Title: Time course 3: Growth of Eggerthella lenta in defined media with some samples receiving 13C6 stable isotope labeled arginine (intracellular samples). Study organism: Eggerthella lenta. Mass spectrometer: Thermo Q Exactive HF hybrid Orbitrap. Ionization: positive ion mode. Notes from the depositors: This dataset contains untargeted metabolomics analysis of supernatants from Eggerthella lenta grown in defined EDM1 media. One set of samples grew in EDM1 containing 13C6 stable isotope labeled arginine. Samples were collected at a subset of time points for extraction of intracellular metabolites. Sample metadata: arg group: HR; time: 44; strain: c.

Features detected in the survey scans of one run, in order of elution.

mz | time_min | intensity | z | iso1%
146.096 | 3.44 | 3.8e4 | - | -
300.199 | 3.45 | 2.2e5 | - | -
241.228 | 3.45 | 3.6e4 | - | -
74.095 | 3.46 | 1.4e5 | - | -
599.390 | 3.46 | 3.5e4 | - | -
214.977 | 3.46 | 7.2e4 | - | -
213.207 | 3.46 | 6.5e4 | - | -
196.187 | 3.46 | 5.9e4 | - | -
214.067 | 3.47 | 1.9e5 | - | -
96.961 | 3.47 | 1.1e5 | - | -
300.701 | 3.47 | 1.0e5 | - | -
214.119 | 3.47 | 9.2e4 | - | -
196.220 | 3.47 | 7.5e4 | - | -
141.989 | 3.47 | 6.6e4 | - | -
140.967 | 3.47 | 6.3e4 | - | -
494.812 | 3.47 | 5.8e4 | - | -
183.030 | 3.47 | 5.8e4 | - | -
200.074 | 3.47 | 5.1e4 | - | -
304.285 | 3.47 | 5.1e4 | - | -
208.170 | 3.47 | 4.9e4 | - | -
110.060 | 3.47 | 4.7e4 | - | -
228.008 | 3.47 | 4.3e4 | - | -
211.199 | 3.47 | 4.3e4 | - | -
214.210 | 3.47 | 4.0e4 | - | -
542.700 | 3.47 | 3.7e4 | - | -
114.935 | 3.47 | 3.7e4 | - | -
111.055 | 3.47 | 3.6e4 | - | -
196.180 | 3.48 | 2.3e5 | - | -
400.822 | 3.48 | 5.4e4 | - | -
371.316 | 3.48 | 4.6e4 | - | -
184.134 | 3.48 | 3.7e4 | - | -
196.153 | 3.50 | 7.5e4 | - | -
227.220 | 3.50 | 4.7e4 | - | -
71.971 | 3.50 | 3.4e4 | - | -
364.798 | 3.51 | 8.5e4 | - | -
238.123 | 3.51 | 6.0e4 | - | -
431.824 | 3.51 | 5.6e4 | - | -
215.035 | 3.51 | 4.6e4 | - | -
140.143 | 3.51 | 4.3e4 | - | -
213.970 | 3.51 | 3.5e4 | - | -
196.156 | 3.52 | 9.6e4 | - | -
99.014 | 3.52 | 7.2e4 | - | -
238.227 | 3.52 | 3.9e4 | - | -
350.327 | 3.52 | 3.5e4 | - | -
182.939 | 3.54 | 4.9e4 | - | -
99.969 | 3.54 | 4.0e4 | - | -
206.067 | 3.54 | 3.5e4 | - | -
214.030 | 3.54 | 3.0e5 | - | -
170.096 | 3.54 | 1.1e5 | - | -
197.169 | 3.54 | 8.8e4 | - | -
214.123 | 3.54 | 6.2e4 | - | -
117.110 | 3.54 | 4.4e4 | - | -
200.074 | 3.54 | 3.8e4 | - | -
158.165 | 3.54 | 3.7e4 | - | -
135.102 | 3.54 | 3.4e4 | - | -
183.001 | 3.55 | 4.7e4 | - | -
214.042 | 3.55 | 4.2e4 | - | -
196.149 | 3.55 | 4.0e4 | - | -
196.221 | 3.56 | 6.6e4 | - | -
183.031 | 3.56 | 5.5e4 | - | -
61.040 | 3.57 | 3.6e5 | - | -
214.144 | 3.57 | 1.8e5 | - | -
336.311 | 3.58 | 4.9e4 | - | -
119.975 | 3.58 | 3.7e4 | - | -
221.994 | 3.58 | 3.6e4 | - | -
139.050 | 3.59 | 1.2e5 | - | -
366.798 | 3.59 | 3.4e4 | - | -
198.177 | 3.60 | 2.5e5 | - | -
214.112 | 3.60 | 2.3e5 | - | -
215.105 | 3.60 | 1.0e5 | - | -
343.212 | 3.60 | 4.7e4 | - | -
99.969 | 3.60 | 4.0e4 | - | -
214.180 | 3.60 | 3.9e4 | - | -
460.780 | 3.60 | 3.5e4 | - | -
88.112 | 3.61 | 3.6e5 | - | -
214.116 | 3.61 | 1.4e5 | - | -
214.059 | 3.61 | 8.8e4 | - | -
99.014 | 3.61 | 5.9e4 | - | -
214.053 | 3.61 | 5.9e4 | - | -
437.797 | 3.61 | 3.5e4 | - | -
214.129 | 3.62 | 7.6e4 | - | -
214.048 | 3.62 | 5.6e4 | - | -
156.138 | 3.63 | 3.1e5 | 1 | 9
74.108 | 3.63 | 5.7e4 | - | -
232.113 | 3.63 | 4.5e4 | - | -
244.867 | 3.63 | 4.3e4 | - | -
181.015 | 3.63 | 3.4e4 | - | -
253.191 | 3.64 | 8.9e4 | - | -
214.977 | 3.66 | 8.5e4 | - | -
213.207 | 3.66 | 7.2e4 | - | -
214.139 | 3.66 | 5.5e4 | - | -
110.522 | 3.66 | 5.4e4 | - | -
78.042 | 3.66 | 4.8e4 | - | -
234.115 | 3.66 | 4.6e4 | - | -
142.004 | 3.67 | 1.6e5 | - | -
168.920 | 3.67 | 4.0e4 | - | -
128.963 | 3.67 | 3.8e4 | - | -
432.238 | 3.67 | 3.6e4 | - | -
214.060 | 3.68 | 1.1e5 | - | -
214.123 | 3.68 | 9.3e4 | - | -
258.886 | 3.68 | 4.2e4 | - | -
99.092 | 3.68 | 3.7e4 | - | -
214.148 | 3.69 | 2.8e5 | 1 | 12
151.097 | 3.69 | 5.0e4 | - | -
196.943 | 3.69 | 4.0e4 | - | -
96.961 | 3.70 | 1.2e5 | - | -
112.112 | 3.70 | 8.2e4 | - | -
213.161 | 3.70 | 3.7e4 | - | -
214.071 | 3.71 | 3.1e5 | - | -
214.034 | 3.71 | 2.8e5 | 1 | 14
214.060 | 3.71 | 9.4e4 | - | -
99.014 | 3.71 | 5.2e4 | - | -
371.316 | 3.71 | 4.2e4 | - | -
198.177 | 3.73 | 2.9e5 | - | -
182.976 | 3.73 | 1.5e5 | - | -
74.094 | 3.73 | 1.1e5 | - | -
140.127 | 3.73 | 4.6e4 | - | -
184.134 | 3.73 | 4.0e4 | - | -
100.039 | 3.73 | 3.6e4 | - | -
80.050 | 3.73 | 3.6e4 | - | -
137.999 | 3.73 | 3.5e4 | - | -
77.039 | 3.74 | 5.4e5 | - | -
197.168 | 3.74 | 1.2e5 | - | -
359.910 | 3.74 | 8.1e4 | - | -
337.122 | 3.74 | 3.8e4 | - | -
182.969 | 3.74 | 3.7e4 | - | -
213.980 | 3.75 | 1.7e5 | - | -
215.105 | 3.75 | 1.0e5 | - | -
176.960 | 3.75 | 3.5e4 | - | -
196.121 | 3.76 | 7.4e4 | - | -
144.963 | 3.76 | 3.5e4 | - | -
140.967 | 3.78 | 5.1e4 | - | -
200.074 | 3.78 | 4.1e4 | - | -
196.180 | 3.79 | 2.0e5 | - | -
159.121 | 3.79 | 1.9e5 | - | -
255.006 | 3.79 | 8.7e4 | - | -
99.969 | 3.79 | 5.2e4 | - | -
219.048 | 3.79 | 4.8e4 | - | -
244.867 | 3.79 | 4.1e4 | - | -
182.969 | 3.79 | 3.5e4 | - | -
196.152 | 3.80 | 5.1e4 | - | -
60.045 | 3.80 | 4.8e5 | - | -
61.040 | 3.80 | 3.7e5 | - | -
198.196 | 3.80 | 1.0e5 | - | -
214.060 | 3.80 | 7.8e4 | - | -
214.050 | 3.80 | 6.0e4 | - | -
119.120 | 3.80 | 4.9e4 | - | -
277.860 | 3.80 | 4.4e4 | - | -
459.835 | 3.80 | 4.2e4 | - | -
99.014 | 3.80 | 4.0e4 | - | -
109.022 | 3.80 | 3.7e4 | - | -
232.113 | 3.80 | 3.7e4 | - | -
124.039 | 3.81 | 5.5e4 | - | -
190.123 | 3.81 | 4.5e4 | - | -
167.090 | 3.81 | 4.4e4 | - | -
182.976 | 3.83 | 1.4e5 | - | -
118.118 | 3.83 | 6.3e4 | - | -
144.976 | 3.83 | 6.2e4 | - | -
193.143 | 3.83 | 4.2e4 | - | -
198.160 | 3.83 | 3.7e4 | - | -
196.144 | 3.84 | 4.9e4 | - | -
218.091 | 3.84 | 4.7e4 | - | -
273.254 | 3.84 | 4.2e4 | - | -
99.969 | 3.84 | 4.0e4 | - | -
243.208 | 3.85 | 1.0e5 | - | -
196.152 | 3.85 | 6.8e4 | - | -
74.085 | 3.85 | 6.3e4 | - | -
462.147 | 3.85 | 4.1e4 | - | -
214.977 | 3.86 | 5.9e4 | - | -
182.969 | 3.86 | 5.1e4 | - | -
432.238 | 3.86 | 4.2e4 | - | -
320.884 | 3.86 | 4.0e4 | - | -
214.149 | 3.86 | 2.6e5 | - | -
213.207 | 3.86 | 5.6e4 | - | -
214.130 | 3.86 | 5.0e4 | - | -
115.095 | 3.86 | 4.5e4 | - | -
74.099 | 3.88 | 1.2e5 | - | -
89.507 | 3.88 | 1.1e5 | - | -
215.105 | 3.89 | 9.6e4 | - | -
217.098 | 3.89 | 6.0e4 | - | -
214.145 | 3.93 | 2.1e5 | - | -
196.218 | 3.93 | 5.4e4 | - | -
194.118 | 3.93 | 5.0e4 | - | -
214.204 | 3.93 | 4.9e4 | - | -
227.220 | 3.93 | 3.8e4 | - | -
213.972 | 3.93 | 3.6e4 | - | -
214.034 | 3.94 | 2.5e5 | - | -
441.788 | 3.94 | 9.4e4 | - | -
331.916 | 3.94 | 8.0e4 | - | -
214.057 | 3.94 | 7.6e4 | - | -
99.969 | 3.94 | 4.4e4 | - | -
193.105 | 3.94 | 4.0e4 | - | -
196.222 | 3.94 | 6.2e4 | - | -
234.115 | 3.94 | 6.2e4 | - | -
214.028 | 3.94 | 6.1e4 | - | -
494.812 | 3.94 | 5.1e4 | - | -
198.236 | 3.94 | 3.8e4 | - | -
371.316 | 3.94 | 3.7e4 | - | -
400.822 | 3.96 | 4.5e4 | - | -
196.153 | 3.97 | 7.7e4 | - | -
